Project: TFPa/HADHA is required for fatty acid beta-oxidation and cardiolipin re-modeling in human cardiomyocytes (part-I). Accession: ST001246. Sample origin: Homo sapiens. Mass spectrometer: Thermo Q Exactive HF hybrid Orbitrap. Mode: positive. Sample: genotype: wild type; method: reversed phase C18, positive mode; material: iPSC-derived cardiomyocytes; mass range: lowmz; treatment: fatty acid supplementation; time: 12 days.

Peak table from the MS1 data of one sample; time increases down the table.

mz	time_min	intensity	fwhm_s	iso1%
909.546	4.54	3.6e5	3	49
887.564	4.54	2.1e5	3	45
768.516	4.54	1.9e5	6	-
512.503	4.54	1.4e5	8	-
690.544	4.54	1.4e5	3	-
429.240	4.54	1.3e5	11	-
135.084	4.55	4.2e5	5	-
786.529	4.55	3.3e5	5	-
1181.751	4.55	2.1e5	3	104
808.509	4.55	1.5e5	3	-
380.279	4.56	1.5e6	70	-
768.553	4.56	6.8e5	4	56
850.251	4.56	5.7e5	3	80
323.196	4.56	3.6e5	23	-
139.123	4.56	3.3e5	85	-
931.528	4.56	2.5e5	3	38
445.367	4.56	2.0e5	3	-
195.639	4.56	1.8e5	4	-
469.365	4.56	3.7e5	4	37
862.510	4.56	2.9e5	4	52
138.091	4.56	2.2e5	74	-
429.373	4.56	2.0e5	10	-
353.252	4.56	1.4e5	6	-
214.146	4.57	1.7e5	12	-
124.087	4.58	4.1e5	10	-
819.512	4.58	2.3e5	2	73
871.571	4.58	2.0e5	3	-
797.530	4.59	7.1e5	3	40
242.120	4.59	2.6e5	128	-
714.541	4.59	1.8e5	1	-
130.165	4.59	1.6e5	4	-
783.515	4.59	4.9e5	1	53
752.520	4.59	2.9e5	2	-
856.581	4.59	2.5e5	2	-
718.538	4.59	2.1e5	4	-
788.626	4.59	1.5e5	3	-
792.575	4.60	1.1e6	3	47
1105.817	4.60	3.0e5	3	150
755.037	4.60	2.5e5	3	-
1074.335	4.60	2.4e5	4	-
787.530	4.60	2.3e5	1	-
738.508	4.60	1.7e5	2	-
218.084	4.60	1.3e5	13	-
764.522	4.61	1.3e6	3	55
775.546	4.61	6.9e5	4	42
722.548	4.61	5.5e5	4	-
181.390	4.61	1.5e5	5	-
125.000	4.62	7.7e5	3	-
125.107	4.62	3.9e5	17	-
189.135	4.62	3.8e5	4	-
862.623	4.62	3.5e5	2	38
343.286	4.62	2.9e5	3	-
189.386	4.62	1.3e5	3	-
176.146	4.63	1.3e6	4	-
176.392	4.63	5.0e5	4	-
1065.848	4.63	3.9e5	2	180
728.567	4.63	3.4e5	5	-
176.397	4.63	3.2e5	4	-
1103.321	4.63	2.9e5	3	-
189.140	4.63	2.4e5	4	-
752.043	4.63	2.2e5	4	-
681.405	4.64	3.4e5	3	-
723.049	4.65	3.6e5	5	54
1107.319	4.65	2.8e5	4	-
768.579	4.66	1.3e6	3	54
904.591	4.66	1.2e6	3	50
778.537	4.66	1.1e6	6	45
627.535	4.66	1.0e6	3	40
793.544	4.66	5.4e5	2	-
135.084	4.66	5.2e5	10	-
551.503	4.66	4.9e5	5	-
681.473	4.66	4.3e5	2	-
1106.823	4.66	4.3e5	1	-
887.565	4.66	4.0e5	3	72
601.519	4.66	3.8e5	3	-
721.587	4.66	3.7e5	3	-
682.476	4.66	3.2e5	2	-
742.535	4.66	3.2e5	6	-
878.574	4.66	2.8e5	2	-
181.386	4.66	2.5e5	5	-
696.496	4.66	2.2e5	3	-
811.533	4.66	2.7e5	5	-
784.518	4.66	2.3e5	3	-
199.181	4.66	1.7e5	2	-
833.514	4.67	1.6e5	2	-
317.115	4.68	3.0e5	3	-
552.507	4.68	1.8e5	5	-
210.058	4.68	1.8e5	5	-
153.139	4.68	1.7e5	3	-
224.201	4.68	1.7e5	4	-
265.143	4.68	1.7e5	3	-
804.552	4.69	6.4e5	4	63
352.248	4.69	4.3e5	9	21
226.951	4.69	1.4e5	1	-
413.266	4.69	1.1e6	7	30
828.554	4.69	7.1e5	4	51
435.322	4.69	1.8e5	3	-
186.054	4.69	1.4e5	5	-
786.479	4.70	5.2e5	3	36
830.566	4.70	3.9e5	3	57
164.136	4.70	3.6e5	10	-
727.038	4.70	2.7e5	2	66
796.507	4.70	2.3e5	2	-
744.493	4.70	1.7e5	4	-
200.192	4.70	1.3e5	3	-
376.396	4.71	3.6e5	4	-
729.022	4.71	2.3e5	3	-
214.033	4.71	1.7e5	7	-
717.529	4.71	1.6e5	2	-
751.572	4.72	1.2e6	4	-
930.606	4.72	9.6e5	3	71
653.550	4.72	8.4e5	3	40
765.525	4.72	3.1e5	4	-
242.121	4.72	2.7e5	7	-
130.162	4.72	2.5e5	10	-
464.373	4.72	2.4e5	5	-
753.563	4.72	2.0e5	3	-
888.640	4.72	1.7e5	2	-
740.522	4.72	1.3e6	4	56
176.631	4.72	1.2e6	4	-
740.559	4.72	9.8e5	4	34
176.636	4.72	7.5e5	3	-
176.882	4.72	4.7e5	4	-
913.580	4.72	3.9e5	3	40
176.887	4.72	3.0e5	3	-
811.595	4.72	2.7e5	2	-
436.342	4.73	9.1e5	8	-
216.095	4.73	7.0e5	35	-
228.105	4.73	4.3e5	8	-
187.057	4.73	4.0e5	9	-
881.512	4.73	2.8e5	3	28
447.347	4.73	2.7e5	7	-
935.561	4.73	2.6e5	2	-
772.527	4.73	2.2e5	4	-
182.399	4.73	2.1e5	3	-
182.645	4.73	1.7e5	4	-
232.119	4.74	9.4e5	4	-
214.101	4.74	8.4e5	6	-
716.567	4.74	5.6e5	3	50
786.528	4.74	5.3e5	5	63
214.074	4.74	3.7e5	9	-
419.316	4.74	3.4e5	5	-
182.394	4.74	3.2e5	3	-
339.289	4.74	3.2e5	5	-
338.342	4.74	3.2e5	6	-
233.112	4.74	3.2e5	8	-
323.197	4.74	2.5e5	7	-
258.098	4.74	2.3e5	8	-
834.524	4.74	2.2e5	3	36
214.109	4.74	2.2e5	3	-
121.028	4.74	2.0e5	3	-
259.147	4.74	2.0e5	4	-
146.063	4.74	1.9e5	2	-
736.512	4.75	9.0e5	3	60
200.074	4.75	5.2e5	8	-
338.233	4.75	2.6e5	8	-
738.549	4.75	2.4e5	2	-
818.591	4.75	2.2e5	4	-
747.600	4.75	2.0e5	2	-
161.133	4.75	1.8e5	1	-
857.584	4.75	1.7e5	3	-
432.238	4.75	2.0e5	3	-
156.113	4.76	1.3e6	10	5
790.537	4.76	7.7e5	3	42
714.507	4.76	6.3e5	3	43
371.240	4.76	3.1e5	6	-
225.209	4.76	2.4e5	2	-
386.378	4.76	2.2e5	3	-
371.315	4.76	1.7e5	4	-
365.305	4.76	1.3e5	4	-
300.144	4.77	5.4e5	10	-
191.070	4.77	5.1e5	13	-
188.055	4.77	4.2e5	9	-
678.544	4.77	2.6e5	3	-
265.144	4.77	1.8e5	3	-
380.279	4.77	1.3e6	9	24
236.168	4.77	9.3e5	8	-
492.404	4.77	4.7e5	9	46
931.529	4.77	4.0e5	2	51
211.193	4.77	3.5e5	2	-
139.123	4.77	3.3e5	11	-
167.034	4.77	3.2e5	4	-
393.290	4.77	2.8e5	7	-
415.212	4.77	2.0e5	2	-
247.167	4.77	1.8e5	8	-
614.408	4.77	1.6e5	3	-
478.389	4.78	1.2e6	9	37
728.559	4.78	6.2e5	3	-
770.570	4.78	4.1e5	4	64
925.516	4.78	2.5e5	3	-
183.135	4.79	1.6e6	6	-
752.560	4.79	8.2e5	3	33
183.386	4.79	7.0e5	4	-
226.395	4.79	2.9e5	3	-
811.593	4.79	2.1e5	2	-
221.887	4.79	2.1e5	3	-
603.293	4.79	2.0e5	2	-
183.637	4.79	1.5e5	2	-
183.140	4.80	1.0e6	5	-
750.564	4.80	6.3e5	3	-
226.144	4.80	5.7e5	3	-
156.881	4.80	5.3e5	3	-
755.607	4.80	5.3e5	2	-
183.391	4.80	4.5e5	6	-
341.305	4.80	4.0e5	2	-
226.150	4.80	3.6e5	3	-
156.885	4.80	3.4e5	3	-
742.574	4.80	2.8e5	3	-
157.132	4.80	2.3e5	3	-
212.074	4.80	3.5e5	13	-
717.589	4.80	3.5e5	2	-
930.606	4.82	1.1e6	2	61
653.550	4.82	7.7e5	2	-
551.504	4.83	6.5e5	4	-
196.391	4.83	1.9e5	4	-
214.085	4.85	1.1e6	3	-
793.560	4.85	9.5e5	4	114
125.000	4.85	6.9e5	4	-
1184.838	4.85	6.2e5	2	-
708.601	4.85	3.0e5	3	-
805.051	4.85	5.7e5	2	-
754.537	4.88	1.5e6	3	30
863.564	4.88	9.2e5	3	-
740.560	4.88	7.5e5	3	-
756.547	4.88	4.8e5	1	-
281.165	4.88	4.8e5	1	-
834.526	4.88	4.3e5	3	-
380.279	4.88	3.5e5	4	-
166.097	4.88	1.9e5	3	-
794.566	4.89	7.6e5	5	-
782.063	4.89	4.4e5	1	-
478.389	4.89	4.0e5	3	-
700.573	4.90	1.3e6	3	57
202.148	4.90	1.2e6	3	-
202.393	4.90	1.0e6	4	-
790.538	4.90	8.8e5	4	-
202.399	4.90	6.1e5	3	-
180.159	4.90	4.4e5	4	-
214.078	4.90	8.5e5	7	-
758.193	4.93	8.1e5	3	-
190.140	4.94	1.4e6	4	-
784.767	4.94	1.3e6	2	-
1148.841	4.94	9.1e5	3	75
734.625	4.94	5.3e5	3	-
729.529	4.94	2.8e5	3	-
759.962	4.94	2.5e5	3	-
764.335	4.94	1.2e6	3	-
190.146	4.94	9.4e5	4	-
1159.332	4.94	7.8e5	4	46
279.150	4.94	3.1e5	9	-
190.391	4.94	2.8e5	3	-
733.697	4.95	8.1e5	4	-
781.052	4.96	9.3e5	3	-
1148.341	4.96	5.0e5	4	-
804.551	4.97	3.6e5	4	-
749.616	4.97	3.1e5	3	-
690.543	4.98	7.5e5	4	41
783.069	4.98	7.2e5	2	-
742.572	4.98	3.5e5	4	-
805.556	4.98	3.5e5	4	-
763.505	4.99	6.9e5	3	19
219.047	4.99	4.9e5	12	-
856.583	4.99	3.2e5	4	-
160.023	4.99	3.1e5	3	-
816.589	4.99	1.7e5	3	-
536.166	4.99	1.4e5	3	-
214.101	4.99	7.4e5	3	-
196.650	4.99	2.0e5	3	-
196.393	5.00	1.4e6	4	-
196.399	5.00	8.6e5	3	-
775.548	5.00	5.6e5	2	-
604.538	5.00	5.4e5	3	-
185.127	5.00	3.1e5	3	-
762.500	5.01	1.5e6	3	-
807.068	5.01	7.4e5	3	-
795.575	5.01	6.7e5	3	110
233.112	5.01	3.8e5	4	-
774.542	5.01	2.6e5	3	-
142.004	5.01	2.5e5	5	-
810.524	5.01	2.4e5	3	-
864.526	5.01	1.9e5	3	-
130.161	5.02	3.0e5	23	-
794.060	5.02	3.4e5	4	-
194.117	5.02	3.3e5	5	-
214.070	5.02	2.8e5	3	-
156.113	5.03	1.0e6	18	-
690.507	5.03	4.5e5	9	50
828.623	5.03	3.1e5	5	-
889.580	5.04	9.6e5	4	59
236.167	5.04	5.3e5	6	-
436.342	5.04	4.5e5	6	-
911.560	5.04	3.9e5	3	59
698.511	5.04	2.0e5	3	-
158.154	5.04	1.9e5	5	-
187.057	5.04	3.5e5	2	-
188.055	5.04	3.2e5	2	-
139.123	5.05	3.9e5	6	-
302.144	5.05	2.5e5	5	-
736.527	5.05	2.1e5	4	-
704.578	5.05	1.7e5	4	-
493.408	5.05	1.5e5	2	-
925.270	5.06	4.3e5	3	72
924.270	5.06	3.2e5	2	-
830.566	5.06	3.1e5	5	-
810.502	5.06	2.7e5	4	-
819.609	5.06	2.4e5	3	-
631.557	5.06	2.4e5	4	-
625.518	5.06	1.9e5	3	-
586.438	5.06	1.8e5	5	-
692.559	5.07	9.3e5	4	53
191.636	5.07	6.6e5	3	-
191.631	5.07	5.1e5	3	-
191.882	5.07	2.8e5	3	-
191.887	5.07	2.6e5	3	-
747.602	5.07	2.5e5	5	-
191.896	5.07	6.5e5	4	-
770.586	5.07	6.1e5	4	-
762.528	5.07	3.7e5	4	-
304.211	5.08	4.4e5	3	-
718.565	5.08	1.4e5	2	-
191.645	5.09	1.3e6	4	-
191.891	5.09	9.7e5	4	-
788.598	5.09	7.8e5	4	-
124.087	5.09	3.9e5	18	-
798.062	5.09	3.2e5	4	-
125.071	5.09	1.3e5	9	-
792.553	5.09	1.5e6	3	54
184.073	5.09	8.0e5	4	-
796.076	5.09	3.8e5	3	-
738.504	5.09	3.7e5	3	-
192.142	5.09	2.2e5	4	-
180.159	5.10	4.3e5	20	-
125.107	5.10	2.7e5	10	-
217.089	5.11	7.0e5	22	-
138.091	5.11	2.5e5	5	-
861.619	5.11	4.2e5	4	-
304.207	5.11	2.5e5	5	-
796.547	5.11	2.4e5	3	80
1052.709	5.12	3.3e5	3	-
131.163	5.13	1.4e6	2	-
445.367	5.13	8.4e5	4	39
236.167	5.13	6.5e5	8	-
517.485	5.13	5.0e5	2	36
195.123	5.13	2.6e5	3	-
283.274	5.13	2.3e5	2	-
531.501	5.13	2.2e5	2	-
864.524	5.13	2.1e5	3	-
265.143	5.13	2.0e5	4	-
1074.690	5.13	1.9e5	3	-
380.279	5.14	1.1e6	15	-
214.102	5.14	6.8e5	4	-
129.102	5.14	5.5e5	18	-
165.091	5.14	5.2e5	3	-
860.540	5.14	3.1e5	5	29
350.254	5.14	2.2e5	7	-
258.098	5.14	2.0e5	17	-
419.315	5.14	2.0e5	7	-
279.177	5.14	1.9e5	5	-
774.543	5.14	1.3e6	4	-
478.389	5.14	1.3e6	10	34
836.541	5.14	1.2e6	3	55
209.081	5.14	6.8e5	8	-
198.144	5.14	4.6e5	4	-
492.404	5.14	4.3e5	9	-
198.150	5.14	3.3e5	3	-
167.034	5.14	3.2e5	9	-
202.652	5.14	2.7e5	3	-
338.342	5.14	2.5e5	2	-
198.395	5.14	2.5e5	3	-
198.400	5.14	1.6e5	4	-
764.520	5.15	1.3e6	4	41
818.605	5.15	8.3e5	7	53
202.646	5.15	3.8e5	4	-
187.057	5.15	3.8e5	7	-
202.897	5.15	1.7e5	3	-
151.028	5.15	1.7e5	4	-
772.548	5.15	1.3e5	3	-
214.080	5.16	7.5e5	7	-
206.089	5.16	7.2e5	20	-
230.140	5.16	3.5e5	9	-
858.521	5.16	2.6e5	4	40
775.546	5.16	6.5e5	4	-
786.503	5.16	2.9e5	4	45
135.084	5.17	4.4e5	10	-
187.062	5.18	5.1e5	7	-
214.072	5.18	2.9e5	5	-
338.232	5.18	2.5e5	4	-
130.165	5.18	1.6e5	4	-
142.996	5.18	1.4e5	5	-
153.139	5.18	1.3e5	6	-
192.144	5.19	6.6e5	5	12
436.342	5.19	6.5e5	8	41
144.175	5.19	5.8e5	18	-
281.165	5.19	5.5e5	12	-
185.640	5.19	5.5e5	4	-
300.144	5.19	5.1e5	8	-
200.074	5.19	4.8e5	9	-
605.315	5.19	4.7e5	3	38
192.149	5.19	4.2e5	5	-
192.138	5.19	4.1e5	14	-
